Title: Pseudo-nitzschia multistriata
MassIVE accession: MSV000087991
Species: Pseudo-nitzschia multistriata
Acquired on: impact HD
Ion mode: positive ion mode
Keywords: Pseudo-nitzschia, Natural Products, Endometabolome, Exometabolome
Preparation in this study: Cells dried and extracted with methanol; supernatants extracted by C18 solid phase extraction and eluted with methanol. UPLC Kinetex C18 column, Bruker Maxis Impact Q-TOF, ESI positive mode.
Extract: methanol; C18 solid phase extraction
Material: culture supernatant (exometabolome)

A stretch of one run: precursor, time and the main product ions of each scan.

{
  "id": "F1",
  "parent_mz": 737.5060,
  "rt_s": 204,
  "mz_array": [381.136, 737.505, 382.139, 735.485, 379.235, 341.140, 383.143, 323.131],
  "intensity_array": [100, 42, 22, 3, 3, 2, 2, 2]
}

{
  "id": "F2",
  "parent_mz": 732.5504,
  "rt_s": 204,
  "mz_array": [381.138, 117.052, 323.129, 341.140, 371.107, 377.255, 175.103, 397.132, 382.140, 377.219, 327.202, 375.204, 372.335, 373.223, 184.050, 324.130, 357.199, 359.213],
  "intensity_array": [100, 90, 77, 68, 52, 45, 43, 40, 39, 37, 31, 31, 31, 29, 28, 26, 26, 26]
}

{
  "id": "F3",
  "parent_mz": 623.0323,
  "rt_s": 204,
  "mz_array": [623.032, 540.003, 477.984, 558.013, 393.962, 475.987, 621.417, 455.980, 413.967, 541.005, 331.939, 415.963, 351.948, 457.977, 395.957, 353.944, 559.020, 289.928],
  "intensity_array": [100, 85, 33, 29, 19, 17, 16, 15, 13, 12, 9, 9, 6, 5, 5, 4, 4, 4]
}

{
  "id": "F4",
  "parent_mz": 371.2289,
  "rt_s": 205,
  "mz_array": [371.230, 283.246, 284.250, 313.220, 268.245, 121.063, 104.993, 107.047, 174.984, 324.314, 125.060, 109.060, 187.088, 86.052, 161.065, 123.078, 124.082, 325.314],
  "intensity_array": [100, 56, 11, 6, 6, 4, 3, 3, 3, 3, 3, 3, 3, 3, 2, 2, 2, 2]
}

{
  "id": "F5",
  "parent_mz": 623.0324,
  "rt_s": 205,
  "mz_array": [623.032, 540.002, 477.983, 558.014, 455.981, 475.988, 393.963, 413.968, 415.965, 541.006, 351.948, 331.939, 457.976, 289.927, 621.421, 373.952, 478.983],
  "intensity_array": [100, 88, 38, 31, 19, 17, 16, 13, 11, 11, 8, 8, 6, 5, 5, 4, 4]
}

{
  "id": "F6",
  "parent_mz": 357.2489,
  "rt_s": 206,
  "mz_array": [357.250, 135.081, 245.076, 91.010, 217.076, 109.062, 93.027, 121.064, 123.080, 95.043, 137.062, 147.085, 279.217, 173.103, 104.994, 107.045, 149.099, 355.277],
  "intensity_array": [100, 8, 7, 7, 6, 6, 6, 5, 5, 5, 5, 5, 5, 4, 4, 4, 4, 4]
}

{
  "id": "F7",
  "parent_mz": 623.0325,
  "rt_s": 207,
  "mz_array": [623.032, 540.002, 621.419, 477.983, 558.015, 393.961, 475.988, 455.981, 541.004, 413.967, 331.940, 415.964, 289.927, 351.948, 478.981, 291.920, 353.942, 373.952],
  "intensity_array": [100, 87, 36, 35, 34, 20, 17, 15, 12, 11, 10, 9, 6, 6, 6, 5, 4, 4]
}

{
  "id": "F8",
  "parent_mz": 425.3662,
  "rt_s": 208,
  "mz_array": [322.296, 165.058, 83.040, 323.300, 105.030, 95.044, 173.104, 109.063, 104.993, 125.061, 133.065, 235.142, 109.025, 121.063, 161.063, 271.171, 191.114, 119.048],
  "intensity_array": [100, 12, 12, 10, 9, 9, 8, 8, 7, 7, 7, 7, 6, 6, 6, 6, 6, 5]
}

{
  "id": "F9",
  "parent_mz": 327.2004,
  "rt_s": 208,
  "mz_array": [209.071, 131.013, 327.200, 104.992, 191.058, 210.074, 98.942, 103.012, 132.016, 105.030, 95.044, 123.081, 181.073, 107.045, 194.045, 163.116, 161.102, 325.205],
  "intensity_array": [100, 74, 51, 16, 9, 9, 8, 8, 4, 3, 3, 3, 3, 2, 2, 2, 2, 2]
}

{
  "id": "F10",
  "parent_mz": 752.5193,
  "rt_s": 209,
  "mz_array": [277.198, 133.050, 233.168, 89.016, 752.517, 177.083, 735.490, 165.060, 121.028, 278.200, 234.172, 321.228, 147.047, 175.068, 131.034, 209.093, 259.186, 191.080],
  "intensity_array": [100, 93, 63, 44, 40, 38, 22, 19, 17, 16, 14, 14, 11, 10, 10, 10, 9, 9]
}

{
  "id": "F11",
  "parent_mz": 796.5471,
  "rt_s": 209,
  "mz_array": [796.554, 277.198, 133.050, 793.531, 233.169, 177.085, 794.538, 89.015, 121.027, 779.530, 131.034, 278.198, 165.062, 191.079, 367.125, 713.449, 319.209, 147.046],
  "intensity_array": [100, 45, 42, 33, 30, 26, 19, 14, 11, 11, 10, 10, 9, 7, 7, 6, 6, 6]
}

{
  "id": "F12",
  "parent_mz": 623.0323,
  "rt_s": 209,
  "mz_array": [623.033, 540.003, 477.984, 558.013, 393.962, 475.989, 455.981, 277.199, 233.168, 133.051, 541.006, 415.964, 413.968, 331.940, 313.222, 351.947, 89.017, 177.085],
  "intensity_array": [100, 92, 39, 33, 22, 19, 19, 15, 14, 14, 13, 11, 11, 9, 8, 8, 6, 6]
}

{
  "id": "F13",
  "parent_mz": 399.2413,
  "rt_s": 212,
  "mz_array": [311.278, 199.047, 98.942, 142.976, 101.054, 312.283, 124.963, 397.246, 83.040, 299.146, 145.069, 296.276, 149.099, 109.061, 243.079, 200.049, 107.044, 81.023],
  "intensity_array": [100, 86, 64, 46, 35, 27, 24, 20, 17, 16, 13, 13, 8, 6, 6, 5, 5, 5]
}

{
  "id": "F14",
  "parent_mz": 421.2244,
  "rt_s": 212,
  "mz_array": [421.224, 321.129, 146.948, 221.031, 419.232, 322.132, 203.017, 187.085, 141.054, 199.121, 161.103, 222.035, 323.136, 148.991, 147.951, 121.063, 79.009, 241.155],
  "intensity_array": [100, 88, 68, 46, 16, 13, 12, 8, 5, 5, 4, 4, 4, 4, 3, 3, 3, 3]
}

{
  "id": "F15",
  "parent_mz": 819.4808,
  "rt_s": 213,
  "mz_array": [421.224, 422.228, 133.049, 177.084, 635.380, 89.017, 321.129, 221.119, 423.235, 527.201, 419.232, 817.510, 219.099, 817.548, 253.085, 265.142, 420.238, 87.000],
  "intensity_array": [100, 22, 22, 11, 7, 7, 6, 6, 5, 5, 4, 4, 4, 4, 4, 3, 3, 3]
}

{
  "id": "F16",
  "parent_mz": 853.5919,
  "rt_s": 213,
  "mz_array": [853.592, 527.201, 851.573, 850.552, 237.090, 175.106, 177.085, 89.016, 133.051, 176.108, 421.230, 481.281, 482.278, 437.278, 137.023, 101.054, 528.197, 851.462],
  "intensity_array": [100, 1, 1, 1, 1, 1, 1, 1, 1, 1, 1, 1, 1, 1, 1, 1, 1, 1]
}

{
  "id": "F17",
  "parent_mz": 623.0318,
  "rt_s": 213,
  "mz_array": [623.033, 540.003, 477.984, 558.016, 475.989, 393.961, 455.981, 413.969, 415.963, 565.209, 541.006, 331.941, 351.948, 457.976, 289.926, 478.983, 353.944, 509.146],
  "intensity_array": [100, 84, 30, 24, 15, 14, 13, 13, 11, 9, 9, 7, 6, 5, 5, 4, 4, 4]
}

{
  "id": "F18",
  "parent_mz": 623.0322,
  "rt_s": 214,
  "mz_array": [540.003, 623.032, 477.984, 558.013, 393.961, 475.987, 620.406, 455.981, 415.965, 413.969, 541.006, 331.941, 565.208, 621.408, 289.925, 619.403, 478.986, 457.976],
  "intensity_array": [100, 97, 34, 31, 18, 18, 17, 15, 14, 11, 10, 9, 8, 7, 6, 6, 6, 5]
}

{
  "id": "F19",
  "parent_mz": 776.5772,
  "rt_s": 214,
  "mz_array": [133.051, 89.016, 383.195, 177.084, 101.017, 591.356, 776.584, 184.047, 773.489, 774.554, 117.052, 419.279, 221.115, 413.291, 178.085, 134.050, 415.201, 265.148],
  "intensity_array": [100, 45, 43, 43, 32, 29, 23, 17, 17, 14, 12, 12, 11, 11, 11, 11, 9, 9]
}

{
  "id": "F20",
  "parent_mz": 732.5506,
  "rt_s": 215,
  "mz_array": [133.050, 89.015, 177.083, 547.329, 732.544, 383.194, 134.057, 341.219, 178.085, 184.044, 283.167, 548.330, 355.234, 221.119, 503.299, 729.463, 730.533, 377.219],
  "intensity_array": [100, 34, 25, 23, 12, 11, 8, 7, 7, 6, 6, 6, 6, 6, 6, 6, 6, 6]
}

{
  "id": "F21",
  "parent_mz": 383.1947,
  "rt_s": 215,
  "mz_array": [383.195, 327.128, 123.043, 327.235, 163.118, 95.044, 133.029, 341.197, 97.022, 267.097, 111.039, 281.120, 193.103, 121.064, 137.096, 200.069, 110.068, 139.040],
  "intensity_array": [100, 34, 15, 13, 10, 10, 8, 8, 8, 8, 8, 7, 6, 6, 6, 6, 6, 6]
}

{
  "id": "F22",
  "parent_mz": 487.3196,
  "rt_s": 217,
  "mz_array": [487.319, 429.310, 319.122, 485.289, 430.319, 123.043, 109.060, 485.350, 135.044, 137.061, 107.047, 135.081, 165.098, 165.060, 95.043, 191.081, 133.065, 145.029],
  "intensity_array": [100, 12, 3, 3, 3, 2, 2, 1, 1, 1, 1, 1, 1, 1, 1, 1, 1, 1]
}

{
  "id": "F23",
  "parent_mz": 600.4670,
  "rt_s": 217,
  "mz_array": [597.387, 446.342, 177.098, 236.127, 390.239, 263.145, 207.076, 474.373, 598.387, 428.334, 372.225, 447.345, 327.233, 133.051, 144.069, 299.241, 163.044, 391.240],
  "intensity_array": [100, 94, 70, 68, 68, 58, 39, 36, 29, 23, 21, 17, 17, 17, 15, 15, 13, 13]
}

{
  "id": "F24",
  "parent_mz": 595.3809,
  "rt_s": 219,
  "mz_array": [595.380, 593.328, 299.242, 321.227, 295.097, 121.063, 592.338, 133.050, 537.336, 533.337, 297.115, 145.090, 592.404, 297.222, 169.055, 281.229, 339.125, 592.538],
  "intensity_array": [100, 46, 6, 3, 2, 2, 2, 2, 2, 2, 2, 1, 1, 1, 1, 1, 1, 1]
}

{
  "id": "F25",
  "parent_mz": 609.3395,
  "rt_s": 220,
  "mz_array": [609.339, 606.426, 607.326, 607.428, 369.254, 133.050, 177.098, 605.430, 237.096, 607.271, 123.005, 144.015, 178.101, 264.151, 313.194, 311.133],
  "intensity_array": [100, 17, 7, 6, 1, 1, 1, 1, 1, 1, 1, 1, 1, 1, 1, 1]
}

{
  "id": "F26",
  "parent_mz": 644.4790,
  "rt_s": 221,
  "mz_array": [644.474, 474.373, 406.235, 236.127, 475.377, 388.223, 626.463, 133.050, 456.362, 407.238, 627.467, 89.016, 144.068, 177.083, 237.131, 389.226, 476.381, 457.364],
  "intensity_array": [100, 40, 20, 17, 12, 8, 8, 7, 7, 5, 5, 4, 3, 3, 2, 2, 2, 2]
}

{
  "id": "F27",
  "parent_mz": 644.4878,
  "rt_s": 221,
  "mz_array": [133.050, 474.373, 89.016, 236.127, 406.234, 177.084, 475.376, 627.467, 626.466, 388.223, 456.361, 169.165, 85.057, 257.227, 407.237, 213.197, 301.258, 144.069],
  "intensity_array": [100, 93, 75, 46, 46, 43, 23, 22, 20, 19, 17, 14, 12, 12, 10, 9, 8, 8]
}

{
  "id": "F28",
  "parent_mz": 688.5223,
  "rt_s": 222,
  "mz_array": [133.051, 89.016, 177.083, 688.518, 671.501, 85.056, 169.165, 213.196, 685.388, 686.490, 257.228, 301.255, 685.434, 221.117, 134.053, 686.381, 87.000, 117.053],
  "intensity_array": [100, 72, 59, 24, 16, 15, 14, 14, 13, 12, 12, 9, 8, 8, 8, 7, 7, 7]
}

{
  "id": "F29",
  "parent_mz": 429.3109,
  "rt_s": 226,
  "mz_array": [429.312, 427.296, 324.308, 413.268, 131.013, 197.050, 123.043, 209.055, 137.061, 145.035, 135.048, 121.026, 81.024, 97.060, 165.058, 311.276, 69.021, 101.017],
  "intensity_array": [100, 39, 3, 2, 1, 1, 1, 1, 1, 1, 1, 1, 1, 1, 1, 1, 1, 1]
}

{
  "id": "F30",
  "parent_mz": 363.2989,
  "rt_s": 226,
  "mz_array": [251.026, 252.032, 153.036, 133.027, 174.988, 233.009, 152.035, 124.048, 95.040, 109.059, 361.257, 307.141, 197.106, 119.047, 361.185, 305.144, 89.015, 135.083],
  "intensity_array": [100, 21, 15, 6, 6, 6, 6, 5, 5, 5, 5, 4, 4, 4, 4, 4, 4, 3]
}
